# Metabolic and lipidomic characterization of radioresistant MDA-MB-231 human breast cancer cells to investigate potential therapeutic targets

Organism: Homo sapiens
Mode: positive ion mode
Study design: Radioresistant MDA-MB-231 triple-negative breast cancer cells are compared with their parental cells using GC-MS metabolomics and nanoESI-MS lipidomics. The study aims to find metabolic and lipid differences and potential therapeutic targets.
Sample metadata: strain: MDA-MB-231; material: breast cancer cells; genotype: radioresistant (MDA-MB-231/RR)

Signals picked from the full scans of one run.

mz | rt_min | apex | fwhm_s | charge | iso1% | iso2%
822.3 | 1.94 | 2.3e4 | 4 | - | - | -
1058.2 | 1.94 | 2.2e4 | 2 | - | - | -
1009.3 | 1.94 | 3.4e4 | 5 | - | - | -
733.5 | 1.94 | 3.0e4 | 3 | - | - | -
797.9 | 1.94 | 2.2e4 | 1 | - | - | -
532.1 | 1.94 | 2.9e4 | 3 | - | - | -
611.9 | 1.94 | 2.4e4 | 4 | - | - | -
1036.8 | 1.94 | 2.0e4 | 3 | - | - | -
795.6 | 1.94 | 2.4e4 | 8 | - | - | -
721.3 | 1.94 | 1.9e4 | 3 | - | - | -
718.9 | 1.95 | 2.0e4 | 1 | - | - | -
784.8 | 1.95 | 2.6e4 | 2 | - | - | -
762.5 | 1.95 | 3.1e4 | 5 | 1 | 38 | -
608.9 | 1.95 | 2.8e4 | 7 | - | - | -
814.7 | 1.95 | 2.4e4 | 2 | - | - | -
805.4 | 1.95 | 2.3e4 | 1 | - | - | -
796.3 | 1.96 | 2.3e4 | 3 | - | - | -
799.0 | 1.96 | 2.0e4 | 1 | - | - | -
789.9 | 1.96 | 2.0e4 | 1 | - | - | -
782.6 | 1.96 | 3.2e4 | 4 | - | - | -
752.4 | 1.96 | 2.5e4 | 3 | - | - | -
790.5 | 1.96 | 2.4e4 | 8 | - | - | -
705.6 | 1.96 | 1.9e4 | 2 | - | - | -
721.5 | 1.96 | 2.5e4 | 2 | - | - | -
810.5 | 1.96 | 2.5e4 | 4 | - | - | -
684.1 | 1.96 | 2.2e4 | 2 | - | - | -
774.9 | 1.96 | 2.3e4 | 3 | - | - | -
768.4 | 1.96 | 3.1e4 | 4 | - | - | -
896.0 | 1.96 | 2.7e4 | 12 | - | - | -
809.5 | 1.97 | 2.6e4 | 2 | - | - | -
794.6 | 1.97 | 2.4e4 | 3 | - | - | -
507.9 | 1.97 | 2.5e4 | 1 | - | - | -
817.3 | 1.97 | 2.9e4 | 7 | - | - | -
1036.0 | 1.97 | 2.9e4 | 1 | - | - | -
894.9 | 1.97 | 2.7e4 | 3 | - | - | -
815.1 | 1.97 | 2.6e4 | 4 | - | - | -
1070.2 | 1.97 | 2.2e4 | 1 | - | - | -
685.3 | 1.97 | 2.0e4 | 3 | - | - | -
563.2 | 1.97 | 2.0e4 | 1 | - | - | -
523.1 | 1.97 | 1.9e4 | 7 | - | - | -
811.7 | 1.97 | 1.9e4 | 2 | - | - | -
532.2 | 1.97 | 3.1e4 | 2 | - | - | -
575.9 | 1.97 | 2.1e4 | 2 | - | - | -
798.9 | 1.98 | 2.7e4 | 6 | - | - | -
641.3 | 1.98 | 2.1e4 | 3 | - | - | -
1009.6 | 1.98 | 3.2e4 | 6 | - | - | -
685.1 | 1.98 | 2.2e4 | 7 | - | - | -
1040.3 | 1.98 | 2.1e4 | 2 | - | - | -
677.0 | 1.98 | 2.0e4 | 1 | - | - | -
1169.1 | 1.98 | 1.9e4 | 5 | - | - | -
824.5 | 1.98 | 2.4e4 | 4 | 1 | 59 | -
594.4 | 1.98 | 2.9e4 | 3 | - | - | -
734.5 | 1.98 | 2.5e4 | 3 | - | - | -
785.1 | 1.98 | 2.1e4 | 1 | - | - | -
677.5 | 1.99 | 1.9e4 | 1 | - | - | -
808.8 | 1.99 | 2.3e4 | 2 | - | - | -
684.2 | 1.99 | 2.2e4 | 1 | - | - | -
822.5 | 1.99 | 2.2e4 | 3 | - | - | -
775.6 | 1.99 | 1.9e4 | 7 | - | - | -
812.9 | 1.99 | 2.0e4 | 4 | - | - | -
